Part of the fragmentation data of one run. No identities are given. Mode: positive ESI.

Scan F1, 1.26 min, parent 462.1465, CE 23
56.0206 [599] | 60.9908 [558] | 179.0707 [501] | 202.0895 [999] | 275.9066 [537] | 328.8806 [539]

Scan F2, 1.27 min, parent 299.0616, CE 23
53.0674 [471] | 202.0895 [999] | 225.1279 [647] | 234.0539 [509] | 258.8092 [493] | 299.0620 [632]

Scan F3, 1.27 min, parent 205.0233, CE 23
88.9784 [180] | 95.0281 [98] | 97.1199 [103] | 143.9619 [109] | 144.9029 [91] | 178.9220 [119] | 202.0894 [197] | 205.0230 [999]

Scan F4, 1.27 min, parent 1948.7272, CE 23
202.0892 [415] | 218.8356 [216] | 228.9612 [999] | 242.8129 [252] | 269.9022 [201] | 737.3128 [250] | 1688.8125 [262]

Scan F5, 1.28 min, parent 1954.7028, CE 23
197.7587 [167] | 202.0779 [999] | 278.0801 [169] | 283.4436 [218] | 429.9380 [177] | 537.7719 [167] | 758.4965 [184] | 1279.6268 [220] | 1819.7404 [246]

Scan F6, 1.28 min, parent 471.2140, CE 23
74.1046 [131] | 127.0508 [137] | 135.9225 [128] | 194.9527 [117] | 202.0779 [734] | 228.9629 [609] | 239.2758 [127] | 458.5310 [106] | 471.2145 [999]

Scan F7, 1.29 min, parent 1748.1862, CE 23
165.4203 [242] | 202.0784 [999] | 204.2964 [283] | 209.1423 [283] | 228.9673 [452] | 391.9179 [342] | 958.9072 [267] | 980.2007 [257] | 1426.4161 [362]

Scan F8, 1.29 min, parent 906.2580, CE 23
188.0900 [171] | 202.0771 [999] | 228.9681 [803] | 355.0671 [239] | 406.2829 [218] | 429.0897 [214] | 455.6735 [173] | 466.9938 [199] | 489.1029 [203] | 504.0164 [181]
611.2486 [208] | 821.8782 [222]

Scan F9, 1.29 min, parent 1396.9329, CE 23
156.0561 [171] | 202.0779 [999] | 205.0381 [165] | 262.2937 [180] | 291.2513 [180] | 529.1110 [167] | 1206.2534 [194]

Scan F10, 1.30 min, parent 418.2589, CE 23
74.0770 [201] | 74.0894 [172] | 75.0156 [182] | 202.0786 [999] | 228.9572 [269] | 228.9727 [582] | 246.2909 [232] | 338.1773 [172] | 413.4099 [168]

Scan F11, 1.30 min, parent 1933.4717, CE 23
202.0782 [999] | 203.2962 [243] | 263.3086 [220] | 283.1876 [218] | 762.6266 [261] | 813.7880 [266] | 1670.0068 [250] | 1699.0660 [249]

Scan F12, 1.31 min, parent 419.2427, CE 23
55.9110 [171] | 91.0954 [199] | 105.1244 [193] | 202.0776 [999] | 203.0814 [264] | 311.3752 [206]

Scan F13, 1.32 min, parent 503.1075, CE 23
83.0348 [187] | 107.1090 [168] | 167.0558 [174] | 202.0780 [999] | 207.9736 [163] | 244.2233 [164] | 281.0505 [302] | 299.0620 [653] | 415.0374 [499] | 482.3983 [186]

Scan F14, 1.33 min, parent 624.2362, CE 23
74.8867 [812] | 168.9510 [768] | 228.9686 [955] | 361.7686 [856] | 368.8529 [720] | 378.2722 [815] | 449.0416 [999]

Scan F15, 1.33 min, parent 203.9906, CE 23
88.0154 [150] | 173.0574 [129] | 203.9906 [999]

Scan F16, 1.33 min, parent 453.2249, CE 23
126.1150 [197] | 222.2652 [157] | 259.7609 [184] | 265.2794 [190] | 288.0387 [172] | 453.2248 [999]

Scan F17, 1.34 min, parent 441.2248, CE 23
54.9625 [33] | 78.9468 [33] | 179.9189 [36] | 228.9669 [63] | 312.3449 [34] | 354.7970 [37] | 394.4803 [32] | 441.2245 [999]

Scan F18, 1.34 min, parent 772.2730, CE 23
104.9086 [731] | 143.0813 [777] | 157.0273 [732] | 621.0773 [805] | 676.2441 [999] | 702.1860 [778] | 719.9175 [776]

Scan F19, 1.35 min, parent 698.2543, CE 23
80.9481 [898] | 122.9693 [673] | 137.1621 [572] | 221.0842 [856] | 239.0948 [731] | 259.2720 [646] | 295.1026 [929] | 369.1226 [999] | 377.3111 [585] | 449.2632 [637]

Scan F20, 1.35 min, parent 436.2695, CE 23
69.0949 [928] | 74.0485 [969] | 266.1270 [876] | 305.8118 [922] | 427.2411 [999]

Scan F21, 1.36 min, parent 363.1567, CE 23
60.0270 [212] | 228.9683 [857] | 339.8736 [213] | 363.1555 [999]

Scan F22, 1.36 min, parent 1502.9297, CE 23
150.6850 [823] | 156.5531 [895] | 161.9113 [999] | 179.9966 [853] | 180.2514 [819] | 184.0814 [869] | 382.9336 [857] | 421.3589 [939] | 539.0349 [875] | 1309.8499 [939]
1470.0616 [922]

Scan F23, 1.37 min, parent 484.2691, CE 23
78.0623 [200] | 196.7862 [232] | 207.9908 [226] | 228.9685 [355] | 234.1640 [221] | 275.7953 [200] | 277.0352 [218] | 282.0983 [247] | 484.2728 [999]

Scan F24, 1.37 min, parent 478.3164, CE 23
60.9148 [763] | 98.0831 [735] | 113.8973 [777] | 158.9682 [758] | 228.9651 [999]

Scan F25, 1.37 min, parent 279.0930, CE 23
67.0343 [52] | 202.0894 [92] | 210.7600 [44] | 228.9665 [226] | 279.0931 [999]

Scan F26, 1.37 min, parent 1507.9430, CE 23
155.8162 [823] | 228.3064 [710] | 228.9649 [911] | 245.5953 [767] | 317.5187 [766] | 361.6247 [777] | 375.2693 [826] | 547.8868 [799] | 697.2855 [939] | 828.5983 [999]
1193.3940 [887]

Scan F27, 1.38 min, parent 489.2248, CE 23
57.9037 [62] | 93.0696 [52] | 316.6838 [84] | 489.2250 [999]

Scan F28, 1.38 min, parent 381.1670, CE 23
50.7180 [50] | 58.3431 [58] | 63.6568 [49] | 90.2972 [55] | 106.5158 [51] | 235.0743 [56] | 381.1669 [999]

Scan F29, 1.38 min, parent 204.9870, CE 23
49.3116 [207] | 56.6225 [193] | 68.7008 [186] | 73.8254 [187] | 187.6614 [189] | 204.9870 [999]

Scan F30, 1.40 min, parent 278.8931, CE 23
59.6548 [999] | 60.7888 [818] | 81.4102 [749] | 117.1463 [760] | 143.8073 [866] | 155.3840 [948] | 202.4215 [766]

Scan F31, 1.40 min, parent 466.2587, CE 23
185.9596 [802] | 394.8625 [964] | 396.1326 [999] | 449.2926 [922]

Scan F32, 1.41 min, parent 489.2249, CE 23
57.9759 [205] | 58.9637 [225] | 80.9479 [518] | 87.8715 [174] | 93.0031 [198] | 113.9166 [209] | 147.1296 [211] | 196.8648 [297] | 198.8626 [423] | 254.8242 [290]
256.8205 [999] | 258.8180 [327] | 386.9523 [188] | 426.2933 [201]

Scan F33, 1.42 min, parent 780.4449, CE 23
254.8238 [181] | 256.8208 [194] | 314.7790 [161] | 372.7378 [226] | 428.7007 [329] | 430.6966 [999] | 432.6936 [539] | 486.6590 [167] | 488.6555 [704] | 490.6525 [456]
546.6142 [559] | 548.6104 [572] | 604.5728 [210] | 606.5689 [301]

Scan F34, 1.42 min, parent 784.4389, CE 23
256.8206 [312] | 314.7789 [155] | 316.7760 [179] | 372.7386 [261] | 374.7350 [386] | 430.6962 [422] | 432.6934 [999] | 434.6902 [720] | 490.6518 [604] | 548.6107 [431]
550.6078 [670] | 552.6034 [263] | 608.5662 [336] | 610.5607 [203]

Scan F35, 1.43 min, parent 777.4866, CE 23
176.0169 [220] | 202.0893 [371] | 254.8236 [235] | 259.7217 [221] | 372.7365 [326] | 428.6998 [999] | 430.6969 [917] | 452.5474 [249] | 486.6585 [560] | 488.6549 [947]
494.3607 [228] | 543.4230 [278] | 544.6182 [426] | 546.6140 [974]

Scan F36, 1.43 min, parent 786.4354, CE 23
256.8206 [277] | 258.8176 [293] | 374.7343 [331] | 376.7318 [259] | 430.6968 [199] | 432.6925 [851] | 434.6903 [999] | 436.6879 [349] | 490.6519 [415] | 548.6118 [218]
550.6076 [772] | 552.6047 [579] | 608.5671 [218] | 610.5618 [340]

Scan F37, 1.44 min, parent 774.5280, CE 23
82.9450 [428] | 182.7755 [420] | 202.0894 [801] | 214.1492 [431] | 228.9649 [879] | 320.2262 [372] | 424.6813 [999] | 616.1505 [505]

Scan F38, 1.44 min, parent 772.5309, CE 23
181.2027 [412] | 202.1160 [421] | 228.9561 [419] | 228.9698 [999] | 424.6799 [584] | 425.8874 [474]

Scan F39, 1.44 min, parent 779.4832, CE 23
228.9628 [186] | 254.8246 [219] | 256.8212 [357] | 314.7801 [241] | 372.7370 [267] | 428.7004 [350] | 430.6968 [999] | 432.6943 [311] | 488.6540 [840] | 490.6524 [332]
546.6111 [582] | 548.6120 [609] | 604.5714 [164] | 606.5681 [323]

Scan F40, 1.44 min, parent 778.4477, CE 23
196.8652 [111] | 254.8240 [270] | 256.8210 [195] | 312.7828 [233] | 370.7414 [316] | 372.7377 [249] | 428.7000 [801] | 430.6965 [999] | 486.6592 [479] | 488.6552 [939]
544.6172 [357] | 546.6132 [790] | 604.5715 [499] | 662.5322 [140]

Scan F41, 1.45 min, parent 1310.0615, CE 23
228.9590 [32] | 666.5251 [37] | 778.4438 [71] | 780.4435 [392] | 782.4407 [860] | 784.4373 [999] | 786.4346 [412] | 788.4322 [75] | 956.3142 [59] | 958.3152 [147]
960.3120 [169] | 962.3085 [35] | 1016.2745 [45] | 1018.2733 [34]

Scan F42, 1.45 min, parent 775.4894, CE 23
202.0892 [746] | 215.2619 [333] | 228.9693 [999] | 256.0351 [317] | 428.7003 [671]

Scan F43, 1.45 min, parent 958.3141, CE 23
430.6973 [250] | 432.6946 [389] | 488.6567 [222] | 490.6525 [470] | 548.6104 [931] | 550.6069 [735] | 606.5700 [490] | 608.5654 [485] | 664.5274 [548] | 666.5247 [999]
668.5231 [253] | 724.4819 [204] | 782.4350 [433] | 784.4373 [275]

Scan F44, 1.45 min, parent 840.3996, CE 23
202.0892 [345] | 230.8745 [231] | 254.8236 [345] | 256.8208 [450] | 372.7378 [230] | 432.6932 [375] | 546.6171 [309] | 548.6119 [712] | 550.6122 [231] | 778.4456 [281]
780.4443 [780] | 782.4376 [999] | 784.4417 [450] | 786.4332 [312]

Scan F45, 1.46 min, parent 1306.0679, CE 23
202.0892 [28] | 662.5282 [31] | 664.5267 [50] | 666.5232 [34] | 776.4514 [53] | 778.4468 [375] | 780.4437 [999] | 782.4406 [872] | 784.4390 [288] | 786.4344 [55]
954.3229 [100] | 956.3156 [158] | 958.3129 [87] | 1014.2719 [37]

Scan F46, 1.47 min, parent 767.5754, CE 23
202.0894 [999] | 228.9654 [665] | 265.1482 [501] | 282.8691 [549] | 318.8577 [494] | 535.0015 [574] | 624.0526 [522] | 701.8658 [530] | 735.6910 [625]

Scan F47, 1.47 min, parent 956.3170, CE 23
430.6966 [283] | 432.6935 [314] | 488.6551 [363] | 490.6521 [293] | 546.6130 [608] | 548.6097 [739] | 550.6074 [257] | 606.5674 [487] | 608.5657 [252] | 662.5291 [414]
664.5262 [999] | 666.5228 [607] | 780.4452 [306] | 782.4390 [284]

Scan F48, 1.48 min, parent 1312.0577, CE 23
228.9605 [59] | 666.5240 [63] | 668.5232 [59] | 778.4470 [68] | 780.4429 [225] | 782.4403 [665] | 784.4380 [999] | 786.4346 [879] | 788.4321 [214] | 958.3129 [95]
960.3072 [148] | 962.3051 [95] | 964.3018 [48] | 1018.2697 [49]

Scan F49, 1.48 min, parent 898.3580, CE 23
202.0892 [395] | 254.8233 [296] | 256.8206 [241] | 430.6967 [374] | 432.6930 [337] | 488.6526 [321] | 490.6505 [259] | 546.6130 [379] | 548.6125 [999] | 550.6081 [459]
606.5677 [443] | 664.5246 [370] | 780.4462 [569] | 782.4436 [530]

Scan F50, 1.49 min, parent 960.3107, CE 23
228.9705 [266] | 432.6927 [323] | 434.6908 [233] | 490.6525 [284] | 548.6085 [511] | 550.6063 [999] | 552.6045 [360] | 606.5681 [210] | 608.5623 [558] | 664.5275 [359]
666.5244 [706] | 668.5201 [844] | 670.5205 [254] | 784.4388 [341]

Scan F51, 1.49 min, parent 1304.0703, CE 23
228.9671 [35] | 662.5304 [41] | 664.5281 [45] | 776.4501 [150] | 778.4459 [665] | 780.4434 [999] | 782.4404 [514] | 784.4404 [123] | 786.4340 [107] | 788.4345 [33]
952.3227 [56] | 954.3195 [178] | 956.3155 [128] | 1012.2767 [56]

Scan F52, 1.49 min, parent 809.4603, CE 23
228.9629 [358] | 256.8216 [357] | 374.7359 [386] | 430.6957 [580] | 432.6944 [710] | 457.7159 [437] | 488.6569 [587] | 490.6532 [999] | 517.6708 [462] | 548.6113 [484]
550.6085 [397] | 575.6298 [396] | 608.5667 [480] | 780.4438 [559]

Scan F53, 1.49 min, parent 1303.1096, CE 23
202.0893 [91] | 228.9629 [72] | 776.4492 [80] | 778.4454 [435] | 780.4432 [999] | 782.4404 [936] | 784.4391 [403] | 786.4355 [120] | 788.4321 [57] | 954.3197 [150]
956.3168 [289] | 958.3149 [179] | 960.3130 [53] | 1016.2741 [61]

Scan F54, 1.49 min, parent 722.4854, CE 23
196.8651 [218] | 202.0894 [274] | 254.8237 [855] | 256.8207 [712] | 258.8182 [210] | 343.2197 [149] | 370.7415 [367] | 372.7376 [999] | 374.7356 [397] | 428.6991 [246]
430.6967 [730] | 432.6927 [459] | 488.6552 [422] | 490.6524 [398]

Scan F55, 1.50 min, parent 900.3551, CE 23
138.9068 [362] | 202.0893 [505] | 228.9647 [564] | 256.8206 [502] | 430.6960 [452] | 432.6915 [565] | 490.6545 [633] | 546.6107 [328] | 548.6111 [999] | 550.6067 [839]
606.5704 [517] | 780.4394 [350] | 782.4454 [634] | 784.4383 [430]

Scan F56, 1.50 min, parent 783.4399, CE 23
82.9452 [352] | 102.1298 [366] | 110.9688 [341] | 202.0892 [663] | 228.9614 [532] | 254.8234 [405] | 256.8200 [504] | 430.6967 [372] | 432.6940 [999] | 434.6908 [582]
490.6517 [431] | 548.6107 [486] | 550.6087 [873] | 708.3347 [341]

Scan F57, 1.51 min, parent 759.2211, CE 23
149.0450 [197] | 281.0515 [355] | 299.0616 [999] | 300.0627 [365] | 355.0705 [256] | 356.0695 [268] | 359.0288 [206] | 360.0279 [239] | 415.0372 [265] | 416.0390 [291]
429.0896 [439] | 430.0891 [641] | 503.1093 [196] | 504.1086 [396]

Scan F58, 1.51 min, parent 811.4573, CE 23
202.0893 [393] | 254.8239 [361] | 256.8214 [720] | 258.8181 [426] | 374.7352 [540] | 432.6940 [580] | 434.6914 [597] | 459.7119 [413] | 490.6524 [713] | 550.6089 [685]
608.5659 [359] | 780.4435 [689] | 782.4409 [999] | 784.4387 [794]

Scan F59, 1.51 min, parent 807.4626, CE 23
254.8239 [398] | 256.8212 [383] | 370.7413 [246] | 372.7388 [480] | 430.6964 [841] | 432.6942 [371] | 457.7138 [575] | 488.6552 [999] | 490.6522 [888] | 515.6740 [257]
546.6146 [319] | 548.6093 [642] | 575.6300 [253] | 606.5678 [357]

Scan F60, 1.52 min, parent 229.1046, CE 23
157.0836 [7] | 229.1045 [999]

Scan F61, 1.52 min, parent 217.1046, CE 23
55.9855 [6] | 80.9478 [29] | 90.9769 [11] | 151.0564 [6] | 217.1047 [999]

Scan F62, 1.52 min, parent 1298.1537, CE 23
138.9070 [98] | 516.6680 [101] | 639.0069 [101] | 776.4481 [219] | 778.4490 [395] | 780.4454 [802] | 782.4440 [999] | 784.4383 [683] | 786.4355 [340] | 898.3598 [129]
954.3117 [160] | 956.3206 [100] | 958.3101 [268] | 1014.2822 [169]

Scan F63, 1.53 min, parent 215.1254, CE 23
215.0723 [16] | 215.0897 [46] | 215.1252 [999]

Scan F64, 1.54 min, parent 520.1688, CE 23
69.0346 [11] | 76.8944 [12] | 133.0860 [18] | 228.9641 [15] | 299.0620 [17] | 330.2039 [13] | 372.3257 [13] | 453.0852 [14] | 504.4148 [14] | 520.1689 [999]

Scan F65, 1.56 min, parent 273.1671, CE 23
202.0781 [8] | 273.1673 [999]

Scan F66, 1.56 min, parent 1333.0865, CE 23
202.0776 [459] | 228.9592 [129] | 228.9729 [103] | 664.5281 [76] | 778.4513 [318] | 780.4440 [999] | 780.5250 [92] | 782.4400 [984] | 784.4398 [399] | 786.4316 [109]
807.4643 [209] | 809.4636 [191] | 956.3149 [162] | 958.3159 [144]

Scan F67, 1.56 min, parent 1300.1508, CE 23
202.0775 [615] | 203.0832 [122] | 709.3544 [112] | 776.4515 [484] | 778.4490 [919] | 780.4426 [716] | 782.4415 [970] | 784.4376 [999] | 786.4340 [507] | 952.3171 [149]
954.3242 [156] | 956.3199 [139] | 958.3091 [323] | 960.3102 [216]

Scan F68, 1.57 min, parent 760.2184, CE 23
228.9664 [294] | 299.0612 [999] | 300.0616 [393] | 301.0603 [406] | 355.0683 [241] | 356.0718 [269] | 357.0669 [233] | 359.0283 [319] | 415.0365 [390] | 417.0331 [356]
429.0881 [291] | 431.0868 [571] | 504.1024 [205] | 505.1041 [470]

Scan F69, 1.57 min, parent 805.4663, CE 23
254.8242 [271] | 372.7383 [351] | 397.7589 [268] | 428.6992 [203] | 430.6976 [626] | 455.7191 [453] | 457.7163 [391] | 486.6577 [253] | 488.6544 [999] | 513.6760 [267]
515.6747 [302] | 546.6148 [460] | 573.6318 [320] | 604.5718 [266]

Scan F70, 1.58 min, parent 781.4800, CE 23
228.9616 [331] | 256.8201 [296] | 372.7380 [512] | 374.7354 [301] | 428.7001 [210] | 430.6964 [881] | 432.6940 [685] | 488.6536 [481] | 490.6515 [999] | 546.6121 [378]
548.6104 [621] | 550.6080 [395] | 606.5685 [305] | 608.5679 [235]

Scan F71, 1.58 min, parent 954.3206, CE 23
202.0894 [231] | 430.6961 [405] | 488.6554 [298] | 490.6543 [291] | 544.6155 [316] | 546.6141 [999] | 548.6097 [584] | 604.5702 [437] | 606.5688 [390] | 662.5321 [714]
664.5294 [972] | 720.4813 [205] | 722.4805 [288] | 780.4474 [351]

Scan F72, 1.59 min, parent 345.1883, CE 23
113.8858 [9] | 294.0154 [13] | 345.1882 [999]

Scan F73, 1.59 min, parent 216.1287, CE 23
76.0330 [7] | 80.9477 [9] | 83.1049 [7] | 145.9015 [7] | 216.1286 [999]

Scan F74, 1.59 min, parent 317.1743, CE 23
80.9478 [8] | 82.8721 [6] | 199.0642 [7] | 233.9525 [6] | 299.1642 [12] | 317.1743 [999]

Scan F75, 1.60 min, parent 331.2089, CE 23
331.1537 [20] | 331.1709 [28] | 331.2091 [999]

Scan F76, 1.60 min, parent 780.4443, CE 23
254.8236 [159] | 256.8206 [182] | 314.7790 [139] | 370.7403 [155] | 372.7380 [264] | 428.6997 [300] | 430.6964 [999] | 432.6935 [423] | 488.6548 [544] | 490.6520 [373]
546.6137 [603] | 548.6110 [596] | 604.5732 [157] | 606.5693 [270]

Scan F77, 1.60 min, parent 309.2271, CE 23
78.0488 [198] | 174.0581 [999] | 179.9159 [187] | 199.8592 [176] | 202.0894 [373] | 297.1349 [203]

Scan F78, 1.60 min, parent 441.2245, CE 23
52.0198 [19] | 53.0579 [21] | 91.0688 [21] | 146.8866 [23] | 234.7728 [23] | 274.1242 [25] | 367.6743 [21] | 396.8351 [26] | 441.2247 [999]

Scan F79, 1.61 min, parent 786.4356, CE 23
256.8214 [236] | 258.8188 [226] | 374.7341 [359] | 430.6984 [171] | 432.6940 [759] | 434.6907 [999] | 436.6869 [407] | 490.6528 [294] | 548.6118 [193] | 550.6072 [575]
552.6035 [568] | 608.5684 [173] | 610.5613 [361] | 612.5613 [151]

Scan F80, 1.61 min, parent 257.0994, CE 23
80.9479 [124] | 82.9449 [63] | 138.9064 [22] | 140.9032 [29] | 198.8613 [34] | 257.0994 [999]

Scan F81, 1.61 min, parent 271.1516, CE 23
69.0046 [9] | 103.9020 [8] | 150.1114 [8] | 171.0625 [14] | 271.1516 [999]

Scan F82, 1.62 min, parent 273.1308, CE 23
273.1670 [999]

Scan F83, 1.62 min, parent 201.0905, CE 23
57.9298 [540] | 80.9479 [726] | 82.9450 [999] | 97.1293 [574] | 174.0859 [543]

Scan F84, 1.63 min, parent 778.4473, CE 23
254.8241 [320] | 256.8211 [130] | 312.7822 [193] | 314.7795 [183] | 370.7419 [244] | 372.7390 [252] | 428.6994 [841] | 430.6964 [999] | 486.6583 [471] | 488.6546 [826]
544.6160 [351] | 546.6134 [886] | 602.5754 [145] | 604.5713 [330]

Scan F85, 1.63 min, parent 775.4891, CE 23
101.9469 [439] | 177.0379 [409] | 202.0892 [825] | 228.9705 [999] | 246.2384 [410] | 291.0261 [472] | 450.3415 [467] | 461.1757 [439] | 486.6573 [582]

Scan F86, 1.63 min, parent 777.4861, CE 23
90.9247 [414] | 120.9103 [369] | 167.0981 [404] | 202.0892 [792] | 228.9689 [957] | 231.2667 [404] | 426.6787 [559] | 428.7000 [808] | 430.6974 [997] | 486.6586 [999]
488.6545 [582] | 546.6137 [965] | 565.7507 [448] | 604.5669 [509]

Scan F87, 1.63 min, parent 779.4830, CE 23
202.0893 [319] | 228.9659 [669] | 266.2576 [170] | 372.7387 [311] | 428.6995 [299] | 430.6946 [999] | 432.6938 [329] | 488.6569 [523] | 490.6530 [512] | 546.6118 [253]
548.6121 [314] | 554.8723 [191] | 606.5674 [333] | 630.6685 [180]

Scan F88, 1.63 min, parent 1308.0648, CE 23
202.0894 [41] | 664.5287 [33] | 666.5257 [69] | 778.4469 [164] | 780.4428 [524] | 782.4401 [999] | 784.4373 [595] | 786.4332 [164] | 954.3150 [35] | 956.3196 [100]
958.3143 [116] | 960.3105 [60] | 1016.2739 [38] | 1018.2650 [35]

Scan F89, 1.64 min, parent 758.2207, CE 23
149.0449 [183] | 167.0556 [101] | 221.0842 [169] | 225.0435 [110] | 239.0949 [271] | 281.0503 [553] | 299.0616 [999] | 341.0189 [142] | 355.0700 [436] | 359.0280 [382]
415.0368 [496] | 429.0884 [694] | 503.1070 [655] | 758.2222 [100]

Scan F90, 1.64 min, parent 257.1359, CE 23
80.9479 [39] | 82.9449 [11] | 94.8653 [5] | 107.9256 [5] | 138.9065 [7] | 140.9035 [8] | 198.8622 [7] | 257.1358 [999]

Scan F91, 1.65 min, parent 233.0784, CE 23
59.0492 [47] | 59.9039 [17] | 62.9817 [27] | 215.0694 [20] | 228.9639 [18] | 233.0782 [999]

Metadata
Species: Homo sapiens
MS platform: Thermo Orbitrap Exploris 240
Strain: HFF-hTERT fibroblasts
Material: cultured fibroblast cells
Treatment: HCMV infection (TB40/E-GFP)
Time: 48 hours post infection
Data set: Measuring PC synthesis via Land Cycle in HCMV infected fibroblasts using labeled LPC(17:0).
